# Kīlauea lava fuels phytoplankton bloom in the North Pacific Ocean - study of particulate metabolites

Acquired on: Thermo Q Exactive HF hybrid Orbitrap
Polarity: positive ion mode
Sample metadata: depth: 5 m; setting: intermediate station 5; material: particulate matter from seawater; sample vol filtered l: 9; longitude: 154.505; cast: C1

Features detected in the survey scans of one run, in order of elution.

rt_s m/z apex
134 171.1006 4.2e4
135 158.1176 2.4e5
135 111.5219 5.3e4
135 95.0860 2.1e5
135 203.1756 5.0e4
135 377.1419 4.6e4
135 130.0864 3.5e4
136 372.1865 1.0e5
136 108.0578 7.6e4
136 388.1967 3.8e4
137 223.0635 3.9e4
138 103.0322 4.6e4
138 172.9963 4.4e4
138 139.0754 1.5e5
139 94.5462 2.0e5
139 174.1125 2.0e5
139 196.0945 9.0e4
139 110.0968 3.6e4
139 172.1525 3.5e4
139 156.1020 1.6e5
139 128.1072 1.3e5
139 160.0227 8.8e4
139 219.1704 5.5e4
139 252.0455 5.1e4
139 121.0650 4.1e4
139 186.1853 3.5e4
139 111.0206 5.5e5
139 176.5537 4.0e5
139 259.1475 3.2e5
139 340.0720 3.9e4
139 127.9824 3.5e4
140 231.1162 4.5e5
140 184.9609 3.8e4
140 252.0543 3.5e4
140 110.5220 1.7e5
140 139.9822 6.5e4
140 171.1015 4.0e4
140 179.0637 3.6e4
140 245.1860 9.7e4
140 159.5597 3.3e4
